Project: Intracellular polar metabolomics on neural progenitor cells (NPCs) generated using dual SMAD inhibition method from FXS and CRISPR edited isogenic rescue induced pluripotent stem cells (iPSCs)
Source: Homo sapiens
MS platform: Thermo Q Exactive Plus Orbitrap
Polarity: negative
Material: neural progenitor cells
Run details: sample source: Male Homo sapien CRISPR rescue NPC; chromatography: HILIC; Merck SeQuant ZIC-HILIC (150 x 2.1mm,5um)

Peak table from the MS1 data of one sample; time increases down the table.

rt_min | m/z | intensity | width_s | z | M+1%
12.38 | 247.046 | 1.2e5 | 10 | - | -
12.45 | 74.992 | 4.9e5 | 42 | - | -
12.45 | 458.007 | 1.2e5 | 17 | 1 | 21
12.45 | 320.026 | 9.7e4 | 13 | - | -
12.45 | 134.060 | 9.1e4 | 10 | - | -
12.48 | 320.078 | 3.6e5 | 10 | - | -
12.48 | 320.037 | 1.9e5 | 16 | - | -
12.48 | 302.029 | 1.2e5 | 16 | - | -
12.48 | 319.877 | 1.1e5 | 14 | - | -
12.48 | 664.117 | 1.2e5 | 12 | 1 | 25
12.48 | 685.088 | 9.2e4 | 13 | - | -
12.50 | 159.527 | 7.4e5 | 12 | 2 | 11
12.50 | 145.097 | 7.1e5 | 26 | - | -
12.50 | 133.051 | 6.8e5 | 23 | - | -
12.50 | 134.035 | 6.6e5 | 27 | - | -
12.50 | 146.045 | 3.6e5 | 35 | - | -
12.50 | 134.041 | 3.3e5 | 19 | - | -
12.50 | 149.046 | 2.8e5 | 7 | - | -
12.50 | 128.526 | 2.6e5 | 12 | - | -
12.50 | 342.032 | 1.9e5 | 14 | - | -
12.50 | 89.013 | 1.4e5 | 10 | - | -
12.50 | 132.019 | 1.1e5 | 7 | - | -
12.50 | 158.035 | 1.0e5 | 12 | - | -
12.50 | 165.077 | 9.5e4 | 35 | - | -
12.50 | 146.054 | 8.6e4 | 14 | - | -
12.50 | 135.019 | 8.4e4 | 9 | - | -
12.50 | 358.010 | 8.3e4 | 17 | - | -
12.50 | 362.019 | 3.8e5 | 13 | - | -
12.50 | 441.985 | 1.7e5 | 12 | 1 | 17
12.50 | 579.992 | 1.5e5 | 17 | - | -
12.52 | 380.029 | 8.7e5 | 13 | 1 | 14
12.52 | 641.133 | 6.2e5 | 7 | 1 | 24
12.52 | 663.116 | 5.7e5 | 10 | - | -
12.52 | 172.061 | 4.7e5 | 16 | - | -
12.52 | 173.008 | 3.6e5 | 16 | - | -
12.52 | 80.016 | 1.8e5 | 16 | - | -
12.52 | 328.048 | 1.2e5 | 16 | - | -
12.52 | 440.009 | 1.2e5 | 19 | - | -
12.52 | 258.062 | 1.1e5 | 13 | - | -
12.52 | 75.513 | 1.0e5 | 14 | - | -
12.52 | 165.018 | 1.0e5 | 140 | - | -
12.52 | 261.025 | 9.8e4 | 15 | - | -
12.53 | 649.119 | 8.3e4 | 10 | 1 | 22
12.55 | 196.061 | 6.8e5 | 16 | - | -
12.55 | 424.037 | 4.6e5 | 17 | - | -
12.55 | 419.988 | 2.5e5 | 10 | 1 | 21
12.55 | 112.011 | 8.4e4 | 17 | - | -
12.55 | 320.055 | 6.7e5 | 14 | 1 | 13
12.55 | 423.040 | 1.3e5 | 18 | - | -
12.55 | 320.115 | 9.3e4 | 13 | - | -
12.55 | 240.062 | 8.7e4 | 15 | - | -
12.55 | 679.081 | 8.3e4 | 13 | - | -
12.57 | 320.244 | 1.0e5 | 12 | - | -
12.60 | 342.044 | 5.9e5 | 20 | - | -
12.60 | 189.040 | 1.1e5 | 14 | - | -
12.60 | 502.014 | 5.4e5 | 17 | 1 | 21
12.60 | 501.018 | 1.2e5 | 19 | - | -
12.62 | 94.976 | 1.5e5 | 12 | - | -
12.64 | 134.041 | 3.1e5 | 12 | - | -
12.64 | 234.914 | 1.0e5 | 21 | - | -
12.69 | 339.200 | 2.1e5 | 185 | 1 | 22
12.69 | 265.148 | 1.5e5 | 186 | - | -
12.69 | 252.924 | 1.1e5 | 20 | - | -
12.69 | 135.011 | 8.9e4 | 29 | - | -
12.70 | 311.169 | 5.2e5 | 186 | 1 | 19
12.70 | 325.185 | 4.9e5 | 190 | 1 | 19
12.70 | 499.150 | 8.3e4 | 22 | 1 | 28
12.72 | 485.135 | 8.3e4 | 189 | 1 | 26
12.72 | 411.090 | 1.1e5 | 195 | 1 | 21
12.74 | 297.153 | 2.1e5 | 183 | - | -
12.76 | 208.934 | 5.5e5 | 190 | - | -
12.76 | 147.030 | 1.2e5 | 16 | - | -
12.79 | 210.931 | 2.4e5 | 182 | - | -
12.81 | 133.051 | 5.5e5 | 9 | - | -
12.81 | 134.041 | 3.2e5 | 13 | - | -
12.81 | 172.949 | 1.1e5 | 16 | - | -
12.81 | 124.016 | 9.7e4 | 32 | - | -
12.84 | 172.051 | 8.3e4 | 7 | - | -
12.86 | 133.997 | 8.8e4 | 9 | - | -
12.88 | 74.992 | 5.0e5 | 13 | - | -
12.88 | 294.889 | 1.9e5 | 180 | - | -
12.91 | 133.051 | 6.7e5 | 6 | - | -
12.91 | 161.082 | 1.3e5 | 53 | - | -
12.91 | 172.950 | 1.1e5 | 19 | - | -
12.91 | 199.073 | 9.3e4 | 27 | - | -
12.91 | 177.041 | 8.5e4 | 30 | - | -
12.93 | 155.946 | 6.4e5 | 188 | 1 | 14
12.96 | 133.050 | 6.1e5 | 7 | 1 | 12
12.96 | 306.077 | 6.0e5 | 49 | - | -
12.96 | 234.921 | 3.2e5 | 179 | - | -
12.96 | 177.066 | 8.7e4 | 37 | - | -
12.98 | 192.087 | 6.7e5 | 127 | - | -
12.98 | 190.050 | 8.6e4 | 33 | - | -
13.00 | 131.082 | 6.9e5 | 19 | - | -
13.03 | 96.055 | 1.1e5 | 55 | - | -
13.05 | 134.041 | 3.0e5 | 33 | - | -
13.05 | 172.950 | 1.3e5 | 13 | - | -
13.05 | 195.085 | 1.1e5 | 20 | - | -
13.05 | 94.983 | 1.1e5 | 6 | - | -
13.06 | 233.924 | 5.0e5 | 174 | - | -
13.08 | 133.051 | 8.2e5 | 7 | 1 | 9
13.08 | 134.035 | 7.2e5 | 29 | - | -
13.08 | 90.008 | 5.4e5 | 46 | - | -
13.08 | 156.943 | 4.4e5 | 192 | - | -
13.08 | 149.046 | 4.0e5 | 46 | - | -
13.08 | 173.046 | 3.2e5 | 46 | - | -
13.08 | 120.019 | 2.2e5 | 40 | - | -
13.08 | 164.046 | 2.2e5 | 53 | - | -
13.08 | 150.030 | 2.1e5 | 46 | - | -
13.08 | 94.003 | 1.7e5 | 43 | - | -
13.08 | 94.976 | 1.6e5 | 14 | - | -
13.08 | 134.071 | 1.5e5 | 32 | - | -
13.08 | 94.040 | 1.2e5 | 16 | - | -
13.08 | 132.019 | 1.1e5 | 40 | - | -
13.08 | 158.071 | 1.1e5 | 81 | - | -
13.08 | 146.054 | 1.1e5 | 40 | - | -
13.08 | 164.082 | 1.1e5 | 48 | - | -
13.08 | 185.046 | 9.9e4 | 52 | - | -
13.08 | 84.019 | 9.7e4 | 25 | - | -
13.08 | 178.072 | 9.4e4 | 117 | - | -
13.08 | 133.996 | 9.0e4 | 13 | - | -
13.08 | 188.093 | 8.9e4 | 19 | - | -
13.10 | 108.019 | 4.8e5 | 53 | - | -
13.10 | 107.024 | 4.8e5 | 52 | - | -
13.10 | 94.992 | 4.4e5 | 10 | - | -
13.10 | 124.050 | 4.3e5 | 53 | - | -
13.10 | 138.066 | 2.0e5 | 30 | - | -
13.10 | 176.046 | 1.1e5 | 55 | - | -
13.10 | 205.073 | 1.0e5 | 50 | - | -
13.10 | 97.003 | 9.3e4 | 17 | - | -
13.10 | 104.024 | 8.4e4 | 25 | - | -
13.12 | 162.030 | 9.0e4 | 48 | - | -
13.15 | 135.066 | 1.1e5 | 62 | - | -
13.15 | 172.951 | 1.1e5 | 7 | - | -
13.22 | 133.050 | 8.0e5 | 20 | - | -
13.22 | 74.992 | 4.8e5 | 16 | - | -
13.22 | 119.024 | 3.1e5 | 46 | - | -
13.22 | 144.056 | 2.9e5 | 65 | - | -
13.22 | 146.035 | 2.8e5 | 53 | - | -
13.22 | 146.071 | 2.5e5 | 65 | - | -
13.22 | 177.077 | 2.4e5 | 53 | - | -
13.22 | 116.024 | 2.2e5 | 65 | - | -
13.22 | 173.082 | 2.1e5 | 52 | - | -
13.22 | 123.019 | 1.9e5 | 53 | - | -
13.22 | 191.057 | 1.8e5 | 45 | - | -
13.22 | 178.062 | 1.7e5 | 17 | - | -
13.22 | 108.055 | 1.7e5 | 46 | - | -
13.22 | 138.030 | 1.6e5 | 30 | - | -
13.22 | 133.059 | 1.5e5 | 61 | - | -
13.22 | 76.003 | 1.5e5 | 42 | - | -
13.22 | 140.045 | 1.5e5 | 30 | - | -
13.22 | 147.030 | 1.4e5 | 26 | - | -
13.22 | 156.056 | 1.3e5 | 40 | - | -
13.22 | 203.057 | 1.3e5 | 45 | - | -
13.22 | 149.035 | 1.2e5 | 35 | - | -
13.22 | 135.019 | 1.1e5 | 37 | - | -
13.22 | 103.002 | 1.1e5 | 42 | - | -
13.22 | 177.041 | 9.8e4 | 13 | - | -
13.22 | 211.073 | 9.8e4 | 102 | - | -
13.22 | 134.061 | 9.6e4 | 10 | - | -
13.22 | 165.040 | 9.5e4 | 16 | - | -
13.22 | 180.077 | 9.2e4 | 25 | - | -
13.22 | 153.030 | 8.9e4 | 49 | - | -
13.24 | 160.051 | 3.1e5 | 52 | - | -
13.24 | 187.062 | 3.1e5 | 46 | - | -
13.24 | 201.078 | 2.0e5 | 45 | - | -
13.24 | 89.013 | 1.3e5 | 40 | - | -
13.24 | 183.067 | 1.2e5 | 56 | - | -
13.24 | 200.094 | 1.1e5 | 49 | - | -
13.24 | 203.093 | 1.0e5 | 40 | - | -
13.24 | 151.061 | 9.4e4 | 16 | - | -
13.27 | 117.928 | 1.7e5 | 68 | - | -
13.29 | 172.949 | 1.1e5 | 29 | - | -
13.29 | 196.902 | 9.6e4 | 61 | - | -
13.32 | 134.041 | 3.2e5 | 10 | - | -
13.32 | 272.884 | 2.6e5 | 48 | - | -
13.34 | 74.992 | 4.7e5 | 10 | - | -
13.34 | 94.992 | 4.2e5 | 10 | - | -
13.36 | 134.041 | 3.1e5 | 9 | - | -
13.36 | 192.911 | 1.0e5 | 68 | - | -
13.41 | 134.052 | 3.4e5 | 72 | - | -
13.41 | 134.041 | 3.3e5 | 29 | - | -
13.41 | 134.096 | 1.1e5 | 134 | - | -
13.44 | 293.891 | 2.9e5 | 189 | - | -
13.46 | 288.909 | 1.2e5 | 177 | - | -
13.51 | 74.992 | 5.1e5 | 6 | - | -
13.51 | 114.932 | 9.4e4 | 10 | - | -
13.51 | 185.111 | 8.5e4 | 124 | - | -
13.53 | 133.051 | 7.0e5 | 27 | - | -
13.53 | 311.902 | 2.3e5 | 180 | - | -
13.53 | 147.030 | 1.2e5 | 32 | - | -
13.53 | 134.030 | 8.5e4 | 27 | - | -
13.61 | 94.003 | 1.3e5 | 16 | - | -
13.63 | 94.992 | 5.0e5 | 17 | - | -
13.63 | 134.036 | 4.7e5 | 19 | - | -
13.63 | 134.071 | 9.6e4 | 20 | - | -
13.66 | 370.869 | 3.0e5 | 179 | 1 | 28
13.68 | 172.964 | 1.0e5 | 6 | - | -
13.70 | 139.006 | 2.4e5 | 209 | - | -
13.70 | 133.997 | 1.1e5 | 32 | - | -
13.73 | 137.060 | 9.6e4 | 133 | - | -
13.73 | 81.033 | 8.3e4 | 127 | - | -
13.73 | 157.013 | 8.2e4 | 146 | - | -
13.75 | 133.050 | 6.2e5 | 35 | - | -
13.75 | 138.030 | 1.3e5 | 25 | - | -
13.75 | 134.071 | 1.2e5 | 7 | - | -
13.75 | 140.045 | 1.2e5 | 26 | - | -
13.75 | 203.057 | 1.0e5 | 124 | - | -
13.75 | 110.043 | 9.8e4 | 97 | - | -
13.75 | 156.056 | 9.2e4 | 26 | - | -
13.75 | 177.066 | 8.7e4 | 117 | - | -
13.75 | 151.062 | 8.5e4 | 12 | - | -
13.75 | 137.046 | 8.1e4 | 9 | - | -
13.77 | 94.982 | 1.4e5 | 16 | - | -
13.77 | 172.964 | 9.1e4 | 12 | - | -
13.80 | 94.976 | 1.6e5 | 16 | - | -
13.80 | 172.949 | 1.2e5 | 25 | - | -
13.87 | 286.912 | 2.8e5 | 179 | - | -
13.87 | 312.899 | 1.6e5 | 179 | - | -
13.92 | 134.056 | 8.3e4 | 10 | - | -
13.94 | 170.081 | 1.0e5 | 242 | - | -
13.94 | 94.983 | 9.2e4 | 12 | - | -
13.97 | 134.041 | 3.1e5 | 12 | - | -
13.97 | 134.030 | 9.3e4 | 7 | - | -
13.99 | 134.051 | 3.1e5 | 22 | - | -
13.99 | 156.056 | 8.5e4 | 12 | - | -
14.01 | 74.992 | 4.7e5 | 38 | - | -
14.01 | 94.976 | 1.5e5 | 14 | - | -
14.01 | 134.071 | 9.0e4 | 7 | - | -
14.04 | 94.992 | 5.6e5 | 4 | - | -
14.04 | 140.045 | 8.7e4 | 7 | - | -
14.09 | 134.041 | 3.8e5 | 23 | - | -
14.09 | 94.976 | 1.4e5 | 30 | - | -
14.09 | 172.950 | 1.3e5 | 25 | - | -
14.11 | 172.949 | 1.2e5 | 22 | - | -
14.11 | 131.038 | 8.3e4 | 7 | - | -
14.13 | 134.041 | 3.0e5 | 16 | - | -
14.13 | 134.096 | 1.1e5 | 14 | - | -
14.16 | 133.051 | 6.2e5 | 23 | - | -
14.16 | 89.013 | 1.0e5 | 6 | - | -
14.16 | 161.082 | 1.0e5 | 62 | - | -
14.16 | 156.056 | 9.6e4 | 38 | - | -
14.16 | 199.073 | 8.5e4 | 16 | - | -
14.21 | 200.093 | 8.6e4 | 6 | - | -
14.21 | 184.937 | 8.4e4 | 58 | - | -
14.25 | 110.975 | 1.1e5 | 136 | - | -
14.25 | 133.996 | 1.1e5 | 12 | - | -
14.25 | 172.965 | 9.3e4 | 13 | - | -
14.25 | 124.016 | 8.6e4 | 74 | - | -
14.30 | 94.992 | 5.9e5 | 10 | - | -
14.33 | 89.013 | 9.7e4 | 12 | - | -
14.35 | 134.096 | 1.0e5 | 25 | - | -
14.35 | 147.030 | 9.9e4 | 23 | - | -
14.35 | 177.041 | 9.0e4 | 29 | - | -
14.37 | 134.053 | 1.5e5 | 27 | - | -
14.37 | 106.980 | 8.8e4 | 35 | - | -
14.40 | 94.976 | 1.5e5 | 22 | - | -
14.42 | 133.050 | 5.6e5 | 16 | - | -
14.42 | 134.030 | 1.0e5 | 14 | - | -
14.45 | 74.992 | 5.0e5 | 14 | - | -
14.45 | 134.061 | 9.2e4 | 9 | - | -
14.47 | 134.052 | 3.6e5 | 56 | - | -
14.47 | 134.041 | 3.0e5 | 13 | - | -
14.47 | 144.029 | 8.2e4 | 151 | - | -
14.49 | 133.997 | 1.1e5 | 16 | - | -
14.54 | 94.976 | 1.2e5 | 13 | - | -
14.57 | 94.983 | 1.1e5 | 6 | - | -
14.59 | 134.035 | 4.3e5 | 12 | - | -
14.62 | 74.992 | 4.4e5 | 6 | - | -
14.62 | 211.073 | 9.9e4 | 55 | - | -
14.62 | 133.996 | 9.8e4 | 7 | - | -
14.62 | 199.073 | 9.5e4 | 20 | - | -
14.64 | 133.050 | 6.8e5 | 55 | - | -
14.64 | 149.046 | 3.4e5 | 71 | - | -
14.64 | 94.003 | 2.3e5 | 25 | - | -
14.64 | 120.019 | 1.8e5 | 40 | - | -
14.64 | 140.045 | 1.3e5 | 39 | - | -
14.64 | 158.035 | 1.2e5 | 23 | - | -
14.64 | 205.073 | 1.1e5 | 46 | - | -
14.64 | 153.030 | 9.8e4 | 32 | - | -
14.64 | 200.093 | 9.7e4 | 38 | - | -
14.64 | 98.035 | 9.3e4 | 22 | - | -
14.64 | 162.030 | 8.4e4 | 30 | - | -
14.66 | 94.992 | 6.9e5 | 16 | - | -
14.66 | 207.066 | 8.9e4 | 43 | - | -
14.69 | 134.096 | 1.0e5 | 19 | - | -
14.71 | 172.949 | 1.0e5 | 98 | - | -
14.74 | 94.992 | 6.8e5 | 12 | - | -
14.74 | 100.003 | 9.1e4 | 14 | - | -
14.76 | 134.042 | 2.3e5 | 7 | - | -
14.76 | 133.997 | 1.0e5 | 10 | - | -
14.78 | 134.071 | 9.8e4 | 13 | - | -
14.81 | 134.041 | 3.1e5 | 19 | - | -
14.81 | 94.976 | 1.4e5 | 7 | - | -
14.88 | 172.965 | 8.2e4 | 9 | - | -
14.90 | 123.901 | 1.5e5 | 81 | - | -
14.95 | 134.037 | 3.5e5 | 6 | - | -
14.95 | 133.996 | 9.5e4 | 10 | - | -
15.00 | 134.042 | 3.2e5 | 9 | - | -
15.00 | 134.041 | 3.1e5 | 17 | - | -
15.00 | 105.935 | 1.6e5 | 79 | - | -
15.00 | 114.935 | 1.0e5 | 58 | - | -
15.02 | 134.035 | 4.5e5 | 10 | - | -
15.05 | 133.051 | 5.6e5 | 48 | - | -
15.05 | 134.051 | 2.9e5 | 9 | - | -
15.05 | 134.096 | 1.1e5 | 38 | - | -
15.05 | 158.035 | 9.0e4 | 7 | - | -
15.05 | 132.019 | 8.2e4 | 19 | - | -
15.12 | 74.992 | 4.9e5 | 69 | - | -
15.12 | 93.016 | 1.1e5 | 22 | - | -
15.12 | 133.997 | 8.9e4 | 10 | - | -
15.14 | 134.041 | 3.2e5 | 7 | - | -
15.14 | 93.000 | 9.4e4 | 53 | - | -
15.17 | 172.951 | 9.2e4 | 7 | - | -
15.24 | 134.051 | 3.1e5 | 16 | - | -
15.26 | 134.041 | 3.1e5 | 9 | - | -
15.26 | 135.066 | 8.9e4 | 25 | - | -
15.26 | 212.937 | 8.4e4 | 55 | - | -
15.29 | 134.035 | 4.3e5 | 9 | - | -
15.32 | 563.858 | 8.8e4 | 180 | - | -
15.34 | 134.041 | 2.7e5 | 10 | - | -
15.34 | 544.848 | 1.1e5 | 180 | - | -
15.34 | 134.062 | 9.5e4 | 6 | - | -
15.38 | 134.036 | 6.2e5 | 20 | - | -
15.38 | 466.870 | 1.9e5 | 157 | - | -
15.38 | 162.077 | 1.0e5 | 25 | - | -
15.46 | 407.902 | 5.8e5 | 159 | - | -
15.48 | 408.899 | 3.7e5 | 149 | - | -
15.48 | 134.041 | 2.9e5 | 27 | - | -
15.48 | 562.858 | 2.8e5 | 160 | - | -
15.48 | 199.073 | 9.0e4 | 39 | - | -
15.53 | 94.976 | 1.3e5 | 10 | - | -
15.60 | 133.051 | 5.7e5 | 10 | - | -
15.65 | 485.880 | 2.4e5 | 156 | - | -
15.65 | 388.892 | 1.9e5 | 163 | 1 | 26
15.65 | 94.976 | 1.3e5 | 10 | - | -
15.65 | 273.891 | 1.3e5 | 120 | - | -
15.70 | 133.051 | 6.1e5 | 6 | - | -
15.70 | 486.877 | 1.8e5 | 146 | - | -
15.70 | 162.030 | 8.7e4 | 13 | - | -
15.72 | 134.036 | 5.7e5 | 7 | - | -
15.72 | 205.073 | 1.3e5 | 10 | - | -
15.72 | 151.062 | 1.0e5 | 14 | - | -
15.72 | 132.019 | 9.0e4 | 6 | - | -
15.72 | 185.111 | 8.2e4 | 66 | - | -
15.72 | 203.093 | 8.2e4 | 14 | - | -
15.75 | 133.050 | 6.2e5 | 17 | - | -
15.75 | 89.013 | 8.4e4 | 17 | - | -
15.79 | 194.895 | 9.1e4 | 9 | - | -
15.84 | 137.046 | 8.3e4 | 9 | - | -
15.87 | 134.041 | 3.0e5 | 10 | - | -
15.87 | 194.896 | 1.1e5 | 13 | - | -
15.89 | 133.996 | 1.0e5 | 52 | - | -
16.01 | 116.923 | 9.0e4 | 12 | - | -
16.03 | 133.051 | 7.0e5 | 23 | - | -
16.03 | 134.035 | 6.2e5 | 10 | - | -
16.03 | 203.057 | 1.1e5 | 12 | - | -
16.03 | 204.088 | 1.1e5 | 19 | - | -
16.03 | 190.062 | 9.7e4 | 13 | - | -
16.03 | 142.040 | 9.5e4 | 9 | - | -
16.03 | 191.093 | 8.3e4 | 13 | - | -
16.08 | 116.931 | 9.2e4 | 23 | - | -
16.11 | 194.914 | 1.2e5 | 10 | - | -
16.15 | 133.051 | 5.8e5 | 7 | 1 | 14
16.15 | 134.041 | 3.0e5 | 13 | - | -
16.15 | 134.042 | 2.6e5 | 6 | - | -
16.20 | 134.036 | 5.8e5 | 14 | - | -
16.23 | 194.896 | 1.2e5 | 13 | - | -
16.23 | 116.923 | 1.0e5 | 19 | - | -
16.23 | 137.060 | 8.1e4 | 26 | - | -
16.37 | 142.040 | 9.3e4 | 17 | - | -
